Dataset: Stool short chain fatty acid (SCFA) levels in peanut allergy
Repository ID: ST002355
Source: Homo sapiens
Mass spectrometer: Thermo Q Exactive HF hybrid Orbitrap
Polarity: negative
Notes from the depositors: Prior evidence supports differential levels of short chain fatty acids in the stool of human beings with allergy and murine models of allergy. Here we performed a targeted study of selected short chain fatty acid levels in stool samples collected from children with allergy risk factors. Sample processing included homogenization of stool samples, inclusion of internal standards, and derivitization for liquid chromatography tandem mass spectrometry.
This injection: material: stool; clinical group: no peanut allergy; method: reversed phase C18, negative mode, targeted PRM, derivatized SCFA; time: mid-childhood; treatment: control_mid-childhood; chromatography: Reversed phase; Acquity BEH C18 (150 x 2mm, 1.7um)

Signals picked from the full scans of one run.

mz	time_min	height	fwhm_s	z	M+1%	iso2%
181.0157	6.98	1.1e4	5	-	-	-
196.9466	6.98	9.4e3	7	-	-	-
339.9094	6.98	8.7e3	7	-	-	-
221.9027	6.98	8.6e3	63	-	-	-
172.9820	6.98	7.1e3	63	-	-	-
308.9591	6.98	6.9e3	2	-	-	-
324.9429	6.98	6.9e3	40	-	-	-
200.9978	6.99	1.1e4	64	-	-	-
417.9257	6.99	9.5e3	17	-	-	-
199.8991	6.99	9.0e3	4	-	-	-
181.9371	6.99	6.9e3	37	-	-	-
345.8647	6.99	5.3e3	6	-	-	-
212.0199	6.99	2.3e4	20	-	-	-
154.9274	6.99	7.4e3	34	-	-	-
174.9138	7.00	2.5e4	3	-	-	-
247.9239	7.00	2.0e4	66	-	-	-
180.9293	7.00	1.2e4	8	-	-	-
214.8918	7.00	9.2e3	40	-	-	-
207.8780	7.00	5.8e3	14	-	-	-
384.0820	7.00	1.5e4	3	-	-	-
379.0902	7.00	8.7e3	2	-	-	-
266.0786	7.00	7.6e3	3	-	-	-
231.1237	7.00	5.1e3	3	-	-	-
192.9706	7.01	5.7e3	18	-	-	-
298.8877	7.01	5.2e3	13	-	-	-
354.1504	7.02	1.1e4	3	-	-	-
280.0942	7.02	7.1e3	3	-	-	-
201.9057	7.02	5.7e3	4	-	-	-
239.1230	7.02	5.6e3	3	-	-	-
309.8800	7.02	5.2e3	5	-	-	-
334.8810	7.02	5.1e3	7	-	-	-
213.0555	7.02	1.2e4	4	-	-	-
267.8483	7.02	5.2e3	2	-	-	-
352.0823	7.03	1.8e4	3	-	-	-
154.8977	7.03	9.3e3	64	-	-	-
223.9019	7.03	7.6e3	33	-	-	-
354.0794	7.03	6.8e3	3	-	-	-
294.9152	7.03	6.4e3	20	-	-	-
308.9074	7.03	5.8e3	20	-	-	-
207.9758	7.03	5.3e3	6	-	-	-
174.9958	7.03	2.1e4	4	-	-	-
182.9211	7.03	1.1e4	7	-	-	-
320.9040	7.03	9.4e3	26	-	-	-
468.8975	7.03	6.5e3	5	-	-	-
224.8828	7.03	5.1e3	2	-	-	-
199.9210	7.03	5.0e3	6	-	-	-
242.8767	7.04	8.5e3	11	-	-	-
351.1316	7.04	7.1e3	2	-	-	-
337.1775	7.04	7.4e3	2	-	-	-
168.9196	7.04	6.1e3	60	-	-	-
420.0992	7.05	9.8e3	3	-	-	-
406.2970	7.05	9.0e3	2	-	-	-
256.9373	7.05	6.2e3	5	-	-	-
356.9246	7.05	5.4e3	7	-	-	-
415.8672	7.05	5.1e3	12	-	-	-
392.1835	7.05	3.3e4	3	1	23	-
335.1003	7.05	1.9e4	3	-	-	-
452.3026	7.05	1.0e4	3	-	-	-
198.0789	7.05	5.8e3	22	-	-	-
301.0309	7.05	5.7e3	31	-	-	-
441.8932	7.05	5.1e3	15	-	-	-
197.9398	7.06	1.6e4	65	-	-	-
422.9455	7.06	6.1e3	19	-	-	-
294.0737	7.06	5.9e3	2	-	-	-
295.8821	7.06	5.7e3	5	-	-	-
284.9323	7.06	5.1e3	8	-	-	-
240.9109	7.06	1.9e4	66	-	-	-
437.8488	7.06	1.3e4	64	-	-	-
177.9516	7.06	5.2e3	9	-	-	-
248.8914	7.06	5.1e3	2	-	-	-
327.9743	7.06	1.5e4	65	-	-	-
199.8992	7.06	8.8e3	3	-	-	-
174.9145	7.07	2.4e4	3	-	-	-
478.1255	7.07	1.1e4	3	-	-	-
411.8941	7.07	9.8e3	64	-	-	-
156.8944	7.07	7.5e3	24	-	-	-
227.9667	7.07	6.4e3	62	-	-	-
253.9553	7.07	2.4e4	66	-	-	-
235.8616	7.07	1.2e4	9	-	-	-
333.1209	7.08	1.0e4	3	-	-	-
267.8871	7.08	5.7e3	6	-	-	-
217.8654	7.08	1.9e4	62	-	-	-
182.9212	7.08	9.3e3	2	-	-	-
342.9480	7.08	7.5e3	63	-	-	-
362.9415	7.09	8.3e3	33	-	-	-
199.8991	7.09	8.7e3	3	-	-	-
180.9298	7.09	8.0e3	1	-	-	-
276.9225	7.09	5.0e3	13	-	-	-
188.8871	7.10	6.1e3	55	-	-	-
287.0448	7.10	3.6e4	3	-	-	-
241.0390	7.11	1.9e4	3	-	-	-
223.0283	7.11	1.4e4	3	-	-	-
288.0443	7.11	5.4e3	2	-	-	-
173.1178	7.11	5.0e3	20	-	-	-
308.9166	7.11	2.0e4	66	-	-	-
182.9212	7.11	9.1e3	4	-	-	-
199.0020	7.11	7.2e3	55	-	-	-
279.1102	7.11	5.2e3	2	-	-	-
307.8909	7.11	1.7e4	66	-	-	-
216.9665	7.11	5.2e3	13	-	-	-
390.8924	7.11	5.1e3	7	-	-	-
272.9545	7.12	7.0e3	54	-	-	-
228.9635	7.12	6.2e3	21	-	-	-
166.9426	7.12	5.7e3	16	-	-	-
332.9324	7.12	5.6e3	9	-	-	-
204.9366	7.12	5.0e3	16	-	-	-
339.9095	7.12	7.0e3	18	-	-	-
489.8302	7.12	5.7e3	49	-	-	-
273.9236	7.13	8.2e3	64	-	-	-
420.8602	7.13	5.7e3	15	-	-	-
151.0392	7.13	6.4e3	14	-	-	-
288.9149	7.13	5.0e3	15	-	-	-
402.2464	7.14	6.9e3	3	-	-	-
171.0194	7.14	5.5e3	9	-	-	-
362.1477	7.14	1.2e4	4	-	-	-
338.1364	7.14	1.0e4	3	-	-	-
227.0924	7.15	1.7e4	30	-	-	-
354.8967	7.15	5.7e3	12	-	-	-
241.8826	7.15	1.6e4	65	-	-	-
325.9015	7.15	1.5e4	66	-	-	-
199.8992	7.15	8.2e3	3	-	-	-
272.9445	7.15	6.8e3	60	-	-	-
216.9370	7.15	5.5e3	6	-	-	-
303.9323	7.15	5.5e3	4	-	-	-
309.8800	7.15	5.4e3	2	-	-	-
158.0144	7.15	5.3e3	17	-	-	-
199.9393	7.15	6.3e3	61	-	-	-
280.9385	7.15	5.8e3	16	-	-	-
207.9758	7.16	5.6e3	23	-	-	-
381.0517	7.16	5.5e3	2	-	-	-
377.8443	7.16	5.2e3	11	-	-	-
174.9966	7.17	2.3e4	17	-	-	-
235.9904	7.17	1.2e4	16	-	-	-
181.0158	7.17	1.2e4	15	-	-	-
242.8744	7.17	6.1e3	3	-	-	-
249.0306	7.17	5.4e3	21	-	-	-
196.8847	7.17	5.1e3	9	-	-	-
196.9465	7.18	9.4e3	37	-	-	-
243.0109	7.18	6.9e3	22	-	-	-
194.9663	7.18	6.1e3	13	-	-	-
256.9373	7.18	5.9e3	17	-	-	-
156.9150	7.18	5.1e3	5	-	-	-
158.8923	7.18	5.0e3	6	-	-	-
182.9212	7.18	1.0e4	9	-	-	-
220.9127	7.18	5.0e3	11	-	-	-
351.9012	7.19	7.4e3	63	-	-	-
171.9464	7.19	6.2e3	19	-	-	-
267.8483	7.19	5.3e3	17	-	-	-
323.9386	7.19	5.3e3	25	-	-	-
378.1247	7.19	7.1e3	3	-	-	-
295.8820	7.19	5.5e3	16	-	-	-
180.0409	7.19	2.4e4	3	-	-	-
199.8990	7.19	8.8e3	2	-	-	-
384.8755	7.19	5.5e3	31	-	-	-
365.8894	7.20	9.7e3	5	-	-	-
241.1579	7.20	8.4e3	2	-	-	-
254.9417	7.20	5.4e3	4	-	-	-
324.8591	7.20	7.6e3	35	-	-	-
284.9323	7.20	5.0e3	12	-	-	-
363.8892	7.21	5.0e3	3	-	-	-
166.9072	7.21	7.1e3	17	-	-	-
343.8940	7.21	5.6e3	15	-	-	-
301.9346	7.22	7.2e3	22	-	-	-
322.1048	7.22	5.6e3	3	-	-	-
199.8991	7.22	9.2e3	2	-	-	-
339.9106	7.22	7.0e3	30	-	-	-
193.0502	7.22	6.8e3	8	-	-	-
378.1789	7.22	6.1e3	2	-	-	-
301.0946	7.23	3.0e4	2	1	14	-
364.0906	7.23	1.0e4	2	-	-	-
309.0668	7.23	5.2e3	2	-	-	-
298.1572	7.23	1.1e4	3	-	-	-
162.0844	7.24	5.9e3	2	-	-	-
180.8120	7.24	5.6e3	5	-	-	-
378.2152	7.24	8.6e3	3	-	-	-
187.8883	7.24	6.3e3	19	-	-	-
166.0138	7.24	5.7e3	13	-	-	-
363.1509	7.24	2.3e4	2	-	-	-
171.0194	7.24	5.2e3	2	-	-	-
317.0894	7.25	2.0e4	3	-	-	-
426.1467	7.25	6.3e3	2	-	-	-
296.1446	7.26	3.0e4	3	1	20	-
209.1854	7.26	2.5e4	3	-	-	-
274.9606	7.26	6.2e3	19	-	-	-
359.1407	7.26	5.6e3	2	-	-	-
277.1734	7.26	5.0e3	1	-	-	-
356.1217	7.26	7.4e3	2	-	-	-
298.8877	7.26	6.6e3	3	-	-	-
178.9936	7.27	6.1e3	12	-	-	-
293.1260	7.27	3.3e4	3	1	15	-
154.0138	7.28	6.4e3	6	-	-	-
376.1632	7.29	8.2e3	2	-	-	-
319.1052	7.29	6.0e3	2	-	-	-
182.0644	7.29	2.2e4	3	-	-	-
166.9260	7.29	8.6e3	16	-	-	-
453.9270	7.29	6.0e3	7	-	-	-
167.0707	7.29	5.5e3	25	-	-	-
352.8726	7.30	6.6e3	20	-	-	-
166.9072	7.30	5.1e3	35	-	-	-
215.0096	7.30	2.7e4	1	-	-	-
364.9671	7.30	1.6e4	4	-	-	-
334.0661	7.30	1.4e4	3	-	-	-
214.1446	7.30	1.0e4	5	-	-	-
199.8991	7.30	9.5e3	5	-	-	-
267.0757	7.30	6.4e3	2	-	-	-
492.8062	7.30	5.1e3	2	-	-	-
362.9693	7.31	2.5e4	3	-	-	-
235.8612	7.31	1.2e4	18	-	-	-
171.0194	7.31	7.6e3	3	-	-	-
302.0399	7.31	5.5e3	4	-	-	-
441.8933	7.31	5.1e3	12	-	-	-
174.9139	7.31	2.4e4	8	-	-	-
307.8564	7.31	1.4e4	54	-	-	-
179.0457	7.31	1.2e4	3	-	-	-
302.0553	7.32	3.1e4	4	1	16	36
294.1101	7.32	1.6e4	3	-	-	-
248.0314	7.32	8.6e3	3	-	-	-
380.0718	7.32	7.4e3	4	-	-	-
229.9372	7.32	7.2e3	51	-	-	-
373.1530	7.32	7.0e3	3	-	-	-
194.9663	7.32	6.3e3	17	-	-	-
180.9120	7.32	5.9e3	61	-	-	-
268.8688	7.32	5.5e3	22	-	-	-
367.0722	7.33	1.4e4	3	-	-	-
207.8775	7.33	5.6e3	23	-	-	-
267.8871	7.33	5.4e3	16	-	-	-
248.8911	7.33	5.3e3	15	-	-	-
306.0501	7.33	3.5e4	3	-	-	-
391.9710	7.34	1.2e4	2	-	-	-
393.9670	7.34	7.1e3	3	-	-	-
368.0617	7.34	6.4e3	3	-	-	-
271.1359	7.34	5.6e3	3	-	-	-
401.9996	7.35	8.8e3	3	-	-	-
437.2161	7.35	6.3e3	2	-	-	-
363.0702	7.35	6.2e3	2	-	-	-
280.9385	7.35	5.7e3	7	-	-	-
488.2022	7.35	1.3e4	3	-	-	-
181.0165	7.35	1.0e4	3	-	-	-
182.9211	7.35	9.1e3	6	-	-	-
466.2201	7.35	2.1e4	3	1	26	-
199.8991	7.35	1.1e4	4	-	-	-
243.1238	7.35	7.0e3	13	-	-	-
247.9626	7.35	6.5e3	34	-	-	-
294.9152	7.35	5.5e3	6	-	-	-
321.0666	7.35	5.3e3	2	-	-	-
181.9169	7.36	1.0e4	38	-	-	-
363.8763	7.36	5.8e3	5	-	-	-
174.9145	7.36	2.3e4	4	-	-	-
363.1508	7.36	1.1e4	3	-	-	-
180.9291	7.36	1.1e4	20	-	-	-
316.9065	7.36	6.2e3	50	-	-	-
204.9366	7.36	6.1e3	15	-	-	-
278.9714	7.37	5.0e3	3	-	-	-
356.8311	7.37	8.6e3	65	-	-	-
318.8753	7.37	6.5e3	38	-	-	-
292.8707	7.38	5.6e3	7	-	-	-
166.9426	7.38	5.2e3	12	-	-	-
170.8703	7.38	6.0e3	34	-	-	-
278.0785	7.38	5.1e3	5	-	-	-
277.8770	7.39	1.2e4	61	-	-	-
349.1159	7.39	8.0e3	3	-	-	-
164.0459	7.39	5.9e3	28	-	-	-
364.1324	7.39	2.9e4	3	1	21	-
393.0357	7.39	1.7e4	4	-	-	-
177.9516	7.39	5.3e3	24	-	-	-
233.0680	7.40	1.8e4	3	-	-	-
395.0332	7.40	1.6e4	3	-	-	-
410.1379	7.40	1.4e4	3	-	-	-
279.0738	7.40	8.4e3	3	-	-	-
297.1419	7.40	8.2e3	3	-	-	-
363.8699	7.40	7.9e3	46	-	-	-
193.9318	7.40	6.4e3	30	-	-	-
309.8799	7.40	5.6e3	9	-	-	-
407.1213	7.40	7.2e3	2	-	-	-
468.8973	7.40	6.2e3	2	-	-	-
185.0062	7.41	5.9e3	44	-	-	-
340.0225	7.41	9.6e3	3	-	-	-
239.1289	7.41	6.2e3	35	-	-	-
156.9868	7.41	5.5e3	18	-	-	-
300.9195	7.42	5.6e3	17	-	-	-
214.9484	7.42	5.6e3	46	-	-	-
215.0097	7.42	2.0e4	1	-	-	-
174.9150	7.42	2.0e4	2	-	-	-
199.8992	7.42	9.4e3	8	-	-	-
411.8553	7.42	6.0e3	38	-	-	-
298.8877	7.42	5.5e3	16	-	-	-
356.1217	7.43	1.4e4	3	-	-	-
264.0630	7.43	1.2e4	3	-	-	-
329.1027	7.43	8.5e3	3	-	-	-
333.8954	7.43	7.1e3	24	-	-	-
271.1360	7.43	6.2e3	3	-	-	-
343.8940	7.43	6.1e3	13	-	-	-
216.9665	7.43	5.8e3	5	-	-	-
204.1511	7.43	6.1e3	2	-	-	-
193.9263	7.43	5.9e3	11	-	-	-
178.9935	7.43	5.2e3	7	-	-	-
389.1801	7.44	1.1e4	15	-	-	-
390.8924	7.44	5.2e3	3	-	-	-
453.9271	7.44	5.0e3	19	-	-	-
288.9369	7.44	1.0e4	63	-	-	-
388.8918	7.44	9.8e3	14	-	-	-
209.8335	7.44	5.6e3	5	-	-	-
293.8852	7.45	1.4e4	64	-	-	-
377.8443	7.45	6.6e3	38	-	-	-
265.8512	7.46	8.8e3	63	-	-	-
328.1170	7.46	1.6e4	3	-	-	-
178.0252	7.46	1.7e4	3	-	-	-
388.0941	7.46	5.4e3	2	-	-	-
325.0981	7.47	2.9e4	3	1	19	-
385.1525	7.47	6.2e3	2	-	-	-
166.0139	7.47	1.1e4	4	-	-	-
171.0194	7.47	5.6e3	10	-	-	-
351.1316	7.48	6.6e3	2	-	-	-
165.9300	7.48	6.0e3	7	-	-	-
157.0862	7.48	5.8e3	29	-	-	-
365.9026	7.48	5.0e3	5	-	-	-
174.9968	7.48	2.5e4	8	-	-	-
235.9911	7.48	1.2e4	12	-	-	-
181.0162	7.48	1.2e4	9	-	-	-
383.1832	7.48	5.4e3	2	-	-	-
299.0268	7.48	5.3e3	3	-	-	-
230.8999	7.49	6.2e3	34	-	-	-
380.9233	7.49	5.6e3	38	-	-	-
169.0500	7.49	5.3e3	18	-	-	-
280.9385	7.49	5.0e3	8	-	-	-
229.8742	7.49	9.7e3	64	-	-	-
390.0884	7.49	7.0e3	3	-	-	-
460.8576	7.49	5.1e3	15	-	-	-
235.1203	7.50	1.0e4	3	-	-	-
197.9227	7.50	8.8e3	62	-	-	-
154.0138	7.50	6.2e3	25	-	-	-
174.9134	7.51	2.3e4	5	-	-	-
237.9561	7.51	5.2e3	7	-	-	-
363.0775	7.51	1.7e4	3	-	-	-
366.1867	7.51	7.3e3	2	-	-	-
319.1666	7.52	2.7e4	3	1	20	-
174.0015	7.52	9.1e3	60	-	-	-
362.0697	7.52	5.5e3	2	-	-	-
181.0159	7.52	9.6e3	2	-	-	-
286.0836	7.53	1.7e4	3	-	-	-
294.0736	7.53	1.1e4	3	-	-	-
271.9247	7.53	6.2e3	41	-	-	-
199.8991	7.53	8.5e3	4	-	-	-
375.1427	7.53	8.2e3	2	-	-	-
199.0972	7.53	7.9e3	26	-	-	-
174.9953	7.54	1.2e4	2	-	-	-
398.8871	7.54	8.8e3	52	-	-	-
371.1002	7.54	8.0e3	3	-	-	-
294.9152	7.54	5.1e3	11	-	-	-
322.1956	7.55	8.0e3	17	-	-	-
400.9099	7.55	7.2e3	18	-	-	-
348.9909	7.55	6.9e3	3	-	-	-
415.8673	7.55	5.1e3	10	-	-	-
215.8683	7.55	2.6e4	64	-	-	-
271.1358	7.55	1.7e4	3	-	-	-
267.8483	7.55	6.7e3	21	-	-	-
248.8911	7.55	5.3e3	3	-	-	-
366.8879	7.55	5.3e3	14	-	-	-
215.0096	7.57	1.8e4	3	-	-	-
278.0785	7.57	8.3e3	3	-	-	-
171.0193	7.57	7.3e3	3	-	-	-
208.0360	7.57	1.3e4	3	-	-	-
207.9842	7.57	5.8e3	60	-	-	-
271.9022	7.57	5.3e3	4	-	-	-
264.9096	7.57	5.2e3	9	-	-	-
164.0459	7.58	6.1e3	34	-	-	-
151.0392	7.58	5.3e3	23	-	-	-
396.1318	7.58	5.2e3	2	-	-	-
271.9213	7.58	2.2e4	68	-	-	-
376.1680	7.58	1.7e4	3	1	22	-
216.9664	7.58	5.8e3	8	-	-	-
240.9030	7.58	5.5e3	8	-	-	-
174.9966	7.59	2.5e4	10	-	-	-
174.9156	7.59	1.4e4	7	-	-	-
235.8637	7.59	7.0e3	8	-	-	-
482.8780	7.59	6.0e3	29	-	-	-
362.0935	7.59	5.7e3	2	-	-	-
274.9606	7.59	5.4e3	40	-	-	-
196.9435	7.59	5.2e3	2	-	-	-
395.9618	7.59	5.0e3	2	-	-	-
383.1830	7.59	5.2e3	2	-	-	-
199.8991	7.59	8.9e3	4	-	-	-
181.0158	7.60	1.2e4	9	-	-	-
324.8826	7.60	1.0e4	64	-	-	-
180.9306	7.60	7.0e3	8	-	-	-
243.0109	7.60	7.0e3	10	-	-	-
447.9100	7.60	6.6e3	63	-	-	-
201.9058	7.61	7.5e3	24	-	-	-
368.8901	7.61	3.2e4	69	-	-	-
280.9385	7.61	6.0e3	9	-	-	-
276.9217	7.61	5.0e3	3	-	-	-
371.1366	7.62	6.5e3	2	-	-	-
441.8933	7.62	5.1e3	5	-	-	-
438.8745	7.62	7.7e3	10	-	-	-
199.8988	7.62	7.5e3	2	-	-	-
489.8717	7.62	5.9e3	61	-	-	-
207.8365	7.63	1.4e4	64	-	-	-
182.9211	7.63	9.2e3	18	-	-	-
249.9050	7.63	6.0e3	36	-	-	-
158.0144	7.63	5.3e3	8	-	-	-
